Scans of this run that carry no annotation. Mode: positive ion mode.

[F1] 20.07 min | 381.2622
381.2617:999 105.0700:785 103.0542:71 122.1009:57 106.0721:45 96.0822:26 292.1577:17 357.1137:14 342.1205:13 336.2413:12 360.4030:12 206.1370:11 316.0741:11 332.1338:11 363.9822:11 95.0166:11 301.2186:11 100.9404:11 103.9327:11 281.0304:11 277.2376:10 291.2246:10

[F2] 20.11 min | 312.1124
312.1113:999 140.0499:208 167.0651:70 277.2078:31 115.0538:25 185.0785:25 265.1866:18 107.0850:17 141.0483:17 168.0631:15 91.0545:13 296.2520:10 105.0652:10 307.9746:9 227.8843:9 111.0798:8 117.0314:8 106.0658:8 279.2403:8 282.1396:8 113.0653:8 295.2389:8

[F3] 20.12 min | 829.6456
829.6417:999 443.1113:328 136.0394:308 407.1189:303 307.1747:267 354.1090:267 380.3697:262 309.2077:257 457.1526:242 408.2663:237 484.2710:237 288.0941:232 410.1501:232 478.1920:232 492.1919:232 423.2510:227 521.3334:217 567.2325:217 392.1744:212 323.1443:207 300.0796:202 440.3738:202

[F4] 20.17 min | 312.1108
312.1134:999 140.0513:240 167.0602:144 95.0783:85 107.0796:61 91.0534:49 277.2099:49 97.0574:41 293.2198:30 129.0749:29 185.0642:26 141.0473:25 295.2198:22 275.2027:21 259.2082:21 105.0650:20 113.0312:20 310.3381:19 96.0858:17 149.1306:17 135.1159:16 169.0475:16

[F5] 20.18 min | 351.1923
109.0941:999 105.0731:560 335.2547:542 120.0847:430 303.1154:430 304.2054:383 334.1528:364 326.1018:327 333.2347:308 229.2379:271 315.2711:168 321.1627:112 349.3368:112

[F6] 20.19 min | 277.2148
105.0723:999 103.0494:743 121.0931:662 94.0603:604 133.0935:500 109.1027:453 97.0733:441 122.0908:232

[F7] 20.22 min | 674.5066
674.5060:999 335.2244:887 657.4861:508 291.2169:249 117.0862:223 658.4899:202 336.2278:184 344.3262:179 408.2800:116 349.2598:105 365.2497:104 465.3551:104 345.3259:101 355.2616:96 367.1012:87 397.2533:83 459.2759:83 659.5111:82 283.2835:80 115.0705:76 311.2220:76 657.7717:76

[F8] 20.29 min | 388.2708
270.2432:999 271.2411:167 369.2830:106 105.0672:88 106.0829:71 370.2654:65 101.0250:56 275.1987:52 91.0516:47 99.0413:39 351.2571:33 119.0914:30 273.1739:28 371.2705:28 95.0767:26 368.2822:26 126.0937:26 283.2568:26 284.2831:25 133.1019:24 372.2856:24 386.3633:24

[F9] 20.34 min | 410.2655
105.0682:999 357.2765:878 358.2854:233 103.0541:85 107.0852:74 122.0949:68 106.0709:38 339.2824:30 359.2756:28 109.0961:27 95.0896:26 375.3054:25 119.0830:25 121.1010:21 135.1103:18 91.0479:18 206.1544:16 108.0822:16 322.2691:16 276.1908:15 408.2901:15 131.0820:14

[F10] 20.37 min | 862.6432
370.2815:999 369.2786:964 441.3388:771 440.3367:697 388.2926:545 387.2874:514 846.6161:466 847.6226:308 371.2850:208 442.3412:207 405.2978:137 338.2572:107 337.2550:104 406.3018:103 389.2987:92 828.6013:78 848.6160:72 424.3091:65 423.3043:53 320.2433:53 319.2366:52 829.6028:43

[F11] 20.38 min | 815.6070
387.2893:999 369.2789:783 388.2917:693 370.2809:588 405.3006:195 406.3020:140 371.2810:100 389.2967:100 337.2522:79 423.3120:68 424.3120:60 319.2433:46 338.2541:45 357.2755:38 320.2480:37 115.0747:34 407.3051:26 815.6003:24 390.2949:18 275.2008:16 327.2263:16 355.2560:15

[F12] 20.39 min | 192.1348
105.0688:999 103.0523:247 106.0724:103 122.0958:42 104.0537:17

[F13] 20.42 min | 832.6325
440.3373:999 369.2783:903 441.3395:735 370.2818:618 387.2880:469 388.2914:395 405.2978:167 423.3074:129 442.3418:123 371.2864:121 406.3027:115 337.2517:114 424.3192:92 816.6117:77 338.2572:71 389.2915:65 319.2433:52 817.5966:51 815.6008:47 445.2945:42 407.3070:24 320.2447:23

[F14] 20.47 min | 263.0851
140.0498:999 263.0848:426 141.0531:171 167.0666:151 113.0355:114 185.0680:86 213.0664:33 166.0446:28 142.0863:27 127.0420:24 102.0453:24 129.0482:23 95.0786:20 168.1040:20 123.0965:19 195.0733:19 184.0503:17 114.0425:17 105.0648:16 107.0534:15 186.0879:15 135.8185:12

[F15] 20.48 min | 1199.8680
415.2815:999 807.5728:686 808.5769:347 416.2847:279 809.5729:87 456.3080:57 357.2793:40 433.2897:39 417.2841:31 785.5824:26 810.5792:24 457.3088:20 786.5974:20 434.2963:17 410.3252:14

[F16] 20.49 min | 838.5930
446.2944:999 445.2920:782 447.2995:447 449.2723:68 415.3139:65 337.2263:49 416.2609:49 448.2383:48 420.2721:43 417.2323:41 458.1598:41 355.1491:40 304.1791:39 463.3557:39 167.0991:37 393.1007:37 414.2894:36 451.2608:36 277.0750:34 446.0801:34 387.2710:32 111.1134:30

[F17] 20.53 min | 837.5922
445.2856:999 446.3010:660 447.2854:200 445.4422:100 415.2819:79 418.1449:70 410.3143:53 417.1947:52 335.2125:52 407.1771:51 589.8421:49 357.2917:46 452.1682:46 384.3902:44 333.1940:42 387.2755:41 353.1451:40 491.3235:40 558.2148:40 477.8033:39 530.2882:38 363.0889:37

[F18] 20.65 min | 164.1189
105.0693:999 103.0525:152 106.0729:119 122.0969:14 104.0535:12 102.0421:11

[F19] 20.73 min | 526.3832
355.2643:999 455.3004:443 356.2719:410 373.2777:274 456.3238:263 337.2442:239 473.3277:237 526.3786:178 105.0618:165 339.1893:108 119.0869:107 277.0880:101 132.1040:95 279.1642:94 315.1986:94 331.2519:88 410.1405:86 383.2977:84 143.0697:83 273.1837:83 333.1958:83 511.1911:83

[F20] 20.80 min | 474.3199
414.3029:999 339.2576:393 415.2990:176 472.3064:152 413.2642:151 105.0694:140 456.2805:111 454.1776:108 313.2074:102 455.2974:93 311.0619:91 316.1939:90 264.0263:88 327.2185:86 372.2086:86 103.0520:84 300.1137:84 268.0893:82 95.0792:81 274.1806:81 279.2031:81 164.1034:75

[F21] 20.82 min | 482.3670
465.3150:999 99.0778:941 115.0722:907 157.1314:827 480.3398:723 317.2030:678 350.0819:666 291.2345:655 448.2261:643 175.1404:597 334.2215:586 369.4075:562 309.2365:528 337.1965:528 373.2252:517 461.5260:517 394.2062:494 286.1325:471 446.3921:471 479.3138:471 118.0942:459 110.1052:448

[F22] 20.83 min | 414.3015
105.0673:999 395.2911:463 397.3089:383 106.0783:322 414.3075:254 398.3069:212 287.2016:93 396.2446:90 339.2862:86 363.1874:81 107.0787:77 270.0540:75 131.0999:71 315.2351:70 271.1890:68 297.2079:68 276.1739:65 310.1227:65 141.0632:61 155.0810:60 104.0571:58 305.2422:58

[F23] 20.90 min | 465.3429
413.3016:999 395.2936:941 397.3184:532 415.3204:333 107.0799:228 396.3092:185 463.2885:168 299.2737:163 414.2976:159 430.2896:132 112.0098:123 110.1070:112 115.0572:112 328.8033:112 105.0984:110 101.0598:107 335.2045:107 341.2447:107 93.0679:103 133.1093:101 183.0162:101 449.2668:101

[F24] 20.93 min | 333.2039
333.2018:999 91.0485:307 331.1865:138 297.2084:106 279.2205:91 105.0588:84 299.0789:72 113.0865:62 304.2122:60 314.1669:59 285.3029:58 296.2589:56 306.1590:56 287.0837:55 295.2427:52 251.2180:51 123.0745:50 130.0390:50 277.2276:50 281.9068:50 289.1299:50 112.0859:47

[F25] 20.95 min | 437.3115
367.3046:999 369.3100:992 384.2819:751 385.2980:627 105.0698:590 351.3034:500 339.2678:475 387.3284:316 386.3078:307 368.2960:281 99.0216:279 107.0827:212 303.2545:190 435.3745:159 435.2603:141 133.1068:130 419.2263:130 128.0438:128 316.2244:128 403.2361:128 143.0619:119 293.1720:117

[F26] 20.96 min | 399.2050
105.0694:999 399.2024:329 313.0930:191 106.0748:141 103.0516:95 314.1122:52 122.0899:35 107.0773:31 312.0866:29 327.1034:26 102.0837:14 207.8552:14 104.0574:14 308.2565:13 91.0484:13 291.1940:13 103.9139:12 311.0801:12 260.9908:12 283.1323:12 298.1805:12 262.2564:12

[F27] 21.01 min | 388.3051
388.3042:999 105.0699:221 369.3102:191 351.3072:190 132.1059:185 342.3030:176 255.2389:170 293.2067:149 160.0913:139 370.3181:122 297.2528:108 100.0731:94 101.0574:86 145.0538:83 319.2353:80 273.2010:72 133.0956:70 297.1508:66 261.2265:65 295.2014:63 161.0993:62 353.3804:62

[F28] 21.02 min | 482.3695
409.3087:999 115.0736:813 465.3492:735 117.0933:489 157.1273:435 410.3266:409 428.3185:383 427.3233:373 105.0719:369 482.3682:298 99.0782:293 107.0836:231 411.3252:231 97.0592:215 295.2526:175 365.3150:170 317.2126:165 291.2140:161 109.0197:146 138.0516:139 346.2452:137 446.3861:137

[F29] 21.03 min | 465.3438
463.2726:999 412.2769:879 397.3112:712 291.1923:494 355.2611:390 338.2531:339 319.2430:327 413.3001:299 352.2224:293 309.1292:276 133.0974:258 93.0727:253 176.1699:253 281.1090:247 106.0640:241 121.0284:224 363.1538:224 423.3146:218 283.1454:212 447.2422:212 272.1148:207 307.2660:207

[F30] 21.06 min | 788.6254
788.6166:999 478.2561:33 477.1517:31 381.3397:30 544.2945:27 287.1270:25 392.2260:25 543.1451:25 320.1331:21 329.2229:21 524.5608:20 292.2189:20 547.3033:20 502.2817:19 361.2080:18 415.1748:18 694.4702:18 745.2738:18 283.1430:18 561.2902:18 613.3535:18 676.3703:18

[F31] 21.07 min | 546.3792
475.3202:999 493.3301:999 121.0610:763 476.3272:336 494.3324:253 355.2595:171 511.3423:94 495.3289:93 477.3138:89 103.0492:80 337.2558:72 122.0701:57 105.0644:47 319.2247:47 496.3290:44 91.0504:42 367.2401:38 107.0848:35 307.2204:35 544.3262:32 301.0195:28 279.1498:28

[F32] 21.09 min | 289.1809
91.0490:999 117.0679:933 120.0872:933 105.0643:888 109.1267:866 163.0832:821 286.0865:821 257.0801:799 271.2326:799 287.1813:689 145.0564:422 274.0781:266 109.0697:244

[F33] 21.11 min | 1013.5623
596.3128:999 597.3135:887 1013.5524:375 743.2547:186 551.3434:177 659.3117:166 487.1791:163 588.3157:157 539.4404:155 388.3105:149 996.4648:149 348.2385:137 634.3386:137 404.2270:135 533.3087:135 362.1997:132 529.2853:132 598.3103:132 318.1432:129 606.3619:129 295.2090:123 373.2645:123

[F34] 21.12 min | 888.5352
365.3164:999 383.3445:518 366.3315:497 384.3413:481 873.7449:328 855.7056:275 385.3611:264 455.4064:254 468.3710:238 488.1689:238 256.2069:227 399.1039:227 206.8609:222 542.1490:222 438.3023:217 309.1331:211 535.3409:211 454.3696:201 727.3669:201 336.1175:196 386.3014:180 443.1653:180

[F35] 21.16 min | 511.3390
121.0631:999 509.3180:891 475.3069:685 511.3411:607 395.2861:588 459.3214:578 331.1989:548 91.0526:539 110.0978:529 478.2268:500 492.3766:500 467.2899:460 371.2368:450 265.1154:441 414.1713:441 460.2369:441 137.0834:421 377.2236:421 493.2507:421 107.1060:401 271.1956:392 413.3040:392

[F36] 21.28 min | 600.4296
101.0564:999 335.2168:190 583.3917:133 309.2486:68 102.0553:66 357.2100:59 351.1876:56 355.2652:53 494.2345:53 275.1885:47 333.2362:47 103.0804:44 338.2409:40 398.1487:40 435.2138:39 343.2358:38 503.9956:38 467.0976:37 427.2945:36 582.2748:36 284.1838:34 291.1670:34

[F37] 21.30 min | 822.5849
513.3243:999 443.2451:695 664.4808:607 365.0905:581 352.2902:556 465.0183:556 512.1974:531 806.5474:531 369.2268:493 495.3052:493 507.3878:493 574.2271:493 512.5829:468 528.4079:455 607.4289:455 288.1878:442 319.2119:442 358.3312:442 385.0913:442 509.2809:442 511.2503:442 332.1687:430

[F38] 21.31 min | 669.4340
357.1987:999 335.2167:243 358.2143:114 359.2186:110 356.0683:79 316.1107:54 423.3110:52 667.4500:52 414.3200:46 396.2356:41 337.2427:41 355.2141:39 359.3277:39 331.2951:39 356.2020:38 126.0357:37 422.2320:37 458.3388:37 338.2320:37 360.2249:36 354.2805:35 379.9771:34

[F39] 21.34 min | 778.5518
778.5425:999 761.5130:184 762.5352:142 463.2590:119 317.1894:102 465.2615:101 316.1233:82 337.1907:75 117.0844:74 335.2310:74 697.5829:74 486.1813:71 691.2875:71 697.3434:71 259.2314:69 565.1140:69 338.3691:68 466.2545:67 133.0882:62 496.2870:61 398.2438:60 130.0354:57

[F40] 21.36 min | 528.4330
528.4351:999 130.0373:119 526.3154:99 476.3137:94 484.2436:91 335.2361:88 355.2508:83 473.2965:82 154.0805:77 375.2805:77 390.3112:77 293.2250:75 353.2421:75 367.2265:72 491.2755:72 136.0821:71 363.1326:71 122.1119:69 138.1233:69 300.1970:69 328.2406:67 367.0980:66

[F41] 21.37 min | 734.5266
734.5241:999 717.5015:242 732.5289:123 718.5087:74 335.2264:71 487.2890:66 425.2089:59 717.6435:55 109.0958:53 421.2225:51 432.2854:51 357.2121:50 413.2649:46 295.2418:44 355.2671:44 423.2405:43 296.2236:37 517.6545:35 414.2448:34 316.2816:34 487.1634:33 474.3156:32

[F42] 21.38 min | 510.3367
357.2761:999 358.2768:146 508.3281:104 439.3153:92 121.0927:77 339.2576:67 109.0996:64 359.2977:63 101.0174:49 455.3011:42 119.0820:41 477.2301:41 475.3219:40 373.2063:39 95.0915:38 357.0253:35 428.2986:34 105.0683:33 270.0216:31 263.0747:30 321.2447:29 441.2971:28

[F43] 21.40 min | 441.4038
406.3674:999 389.3343:797 439.2609:364 390.3425:275 294.2056:231 407.3695:228 95.0793:184 277.1835:184 424.2056:184 281.2469:180 357.2083:180 372.3230:173 137.1293:169 376.3065:169 400.1175:162 127.0409:154 361.1485:154 93.0497:151 105.0359:151 399.1122:151 284.2657:147 107.0787:143

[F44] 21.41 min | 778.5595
316.1049:999 762.5475:572 533.2897:540 319.1320:459 467.1347:459 761.5807:459 676.3160:443 266.0785:419 693.2399:395 304.0016:387 727.2828:355 263.0757:346 467.3765:346 531.3177:346 367.1360:338 489.2478:338 569.1237:330 327.1951:322 378.2943:322 391.3147:322 621.0350:322 336.2044:314

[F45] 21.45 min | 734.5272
734.5253:999 732.5386:256 717.4967:236 335.2165:116 421.2891:90 365.2829:81 295.2288:78 270.0417:73 423.2764:72 377.2276:62 601.3260:58 353.2009:57 715.5163:54 383.1999:53 441.1397:53 315.1718:53 412.3008:52 349.2462:51 283.1952:50 719.5204:50 600.2917:49 494.2975:48

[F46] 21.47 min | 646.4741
335.2185:999 646.4694:503 629.4395:315 336.2235:146 630.4487:107 333.2119:92 338.0921:68 337.2218:56 503.2917:50 459.2704:42 353.2128:36 309.2042:26 299.2985:26 397.2203:25 347.2824:23 375.1805:21 409.3130:20 327.1978:19 117.0822:19 629.6578:19 632.4485:19 329.1883:19

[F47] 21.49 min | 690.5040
690.4956:999 673.4738:626 674.4894:154 377.2218:122 335.2160:103 379.2294:96 381.2527:84 445.2476:75 327.2109:64 547.3306:62 117.0847:61 265.1698:61 418.1894:59 464.2989:59 479.3474:59 441.2516:56 688.3831:55 585.4358:52 533.2416:49 486.2798:49 656.4531:48 383.2917:47

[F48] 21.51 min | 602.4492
585.4396:999 335.2124:401 355.2651:362 586.4260:354 101.0558:336 600.4065:269 415.2542:258 567.2922:254 459.2687:247 371.3140:240 457.1961:200 588.4274:200 291.2227:186 268.1175:183 275.1145:175 368.1944:172 397.2638:172 599.3937:172 121.0613:157 353.2153:154 387.1501:154 447.2804:154

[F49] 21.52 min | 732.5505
419.1367:999 420.1453:399 335.2207:369 715.5114:303 336.2105:267 421.2268:244 730.5135:212 291.2029:178 420.2352:178 431.1159:173 407.2849:166 597.3228:166 418.1525:157 133.0636:146 357.2101:146 349.2564:135 296.2626:130 109.0922:121 288.1900:121 684.9630:119 311.2353:116 357.0803:116

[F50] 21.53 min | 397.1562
105.0689:999 379.1441:214 106.0733:116 122.0948:87 103.0518:85 380.1405:49 351.1767:31 267.0589:30 264.1039:21 102.0887:20 104.0515:19 395.2598:15 381.1492:13 380.2742:12 107.0839:12 365.2501:12 123.0931:12 357.1811:12 95.0778:11 293.0695:11 269.0712:10 146.0278:10

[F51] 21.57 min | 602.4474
585.4257:999 602.4448:778 586.4299:234 335.2240:154 459.2757:110 460.2725:99 587.4058:99 353.2274:96 600.4269:74 355.2578:73 397.2374:68 356.2526:61 564.3458:56 588.4422:56 497.3762:53 537.2484:52 149.1356:44 582.3643:44 590.7386:41 293.1684:40 357.2008:40 426.3032:40

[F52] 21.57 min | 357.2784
105.0691:999 106.0704:152 103.0509:76 107.0827:53 122.0934:38 127.0682:22 295.1771:18 339.2086:18 323.2477:17 116.0435:17 292.2666:16 320.2094:16 275.2253:16 259.2277:15 120.0629:14 338.3536:13 321.2657:13 178.0535:13 297.1056:13 158.0856:12 284.2146:12 307.1750:12

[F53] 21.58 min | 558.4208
541.3917:999 130.0386:368 558.4167:362 415.2634:212 542.3937:184 133.0829:146 371.2245:94 309.1830:66 453.3482:66 351.1808:64 539.2897:60 502.1830:49 317.2052:43 492.0860:39 416.2656:37 461.3390:35 117.0840:34 293.2053:34 459.3185:33 91.0490:32 322.2162:32 551.6137:32

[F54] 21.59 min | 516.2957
105.0673:999 397.2685:783 498.3571:289 335.2194:262 288.0829:259 513.4457:248 374.2072:208 398.2750:205 514.3008:194 497.3849:178 281.2188:159 514.4330:151 374.3379:146 381.1784:143 429.2599:140 514.7261:140 123.0511:138 371.2271:138 287.1015:135 135.1296:132 262.0890:132 500.3706:130

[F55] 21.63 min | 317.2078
317.2092:999 297.2250:22 132.0486:21 148.1071:20 190.1159:20 300.0874:19 109.0474:19 136.0458:18 279.2640:18 315.1837:17 133.0536:16 124.0201:16 301.1750:15 255.1126:15 264.7608:14 120.0487:13 121.0954:13 255.8486:12 271.2057:11 262.8420:10 284.0514:9 134.1147:9

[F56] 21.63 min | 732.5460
732.5447:999 715.5180:245 421.3315:244 716.5165:212 423.3015:209 440.1254:167 291.2153:155 117.0893:150 349.2536:147 369.2683:119 293.2251:109 418.1434:102 317.2070:88 407.3180:79 465.3271:79 387.2909:78 729.4771:71 422.3476:68 419.2490:64 482.2730:58 358.2702:56 333.2000:55

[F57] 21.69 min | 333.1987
296.2327:999 117.0678:614 279.2386:569 100.9969:429 105.0658:429 291.2413:429 128.0438:399 277.2048:392 107.0899:385 280.2529:385 111.1025:348 281.2227:348 290.1184:296 147.1217:281 328.1020:281 219.9357:251 135.1484:244 114.0098:237 331.1033:200 276.2722:192 331.2512:178 290.2642:155

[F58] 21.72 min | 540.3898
355.2636:999 373.2729:274 356.2663:225 374.2759:51 337.2505:40 107.0803:39 357.2673:32 95.0813:25 119.0828:23 537.2955:22 105.0701:19 109.0962:19 538.3198:18 130.0343:17 121.1066:12 281.1699:12 133.1019:11

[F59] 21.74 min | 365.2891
105.0756:999 363.2426:925 91.0505:915 347.2126:810 133.0737:536 89.0561:484 305.0661:484 109.0623:473 287.1135:452 296.0305:431 350.0468:421 272.1746:379 295.2234:368 97.0320:358 291.0465:337 303.0482:337 286.1192:315 329.1378:315 319.0682:305 361.3311:294 103.0499:273 265.0522:252

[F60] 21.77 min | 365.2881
105.0680:999 355.2529:670 318.1668:631 322.1723:631 350.0314:552 303.2717:539 363.1750:539 100.9995:526 346.1822:526 289.1404:486 348.1013:486 347.1861:460 356.2768:447 333.1436:394 283.2487:381 363.0854:381 301.2147:368 308.0859:355 322.2643:276 142.0077:131 331.2375:131 361.4477:131

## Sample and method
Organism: Bacteria (unidentified marine isolate)
Mass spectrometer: micrOTOF-Q II
Run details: method: C18 reverse phase, ESI positive, micrOTOF-Q II; material: bacterial culture extract; medium: A1 liquid medium; insecticidal activity class: C; extract: ethyl acetate
Dataset: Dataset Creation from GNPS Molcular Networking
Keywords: Marine, Bacteria
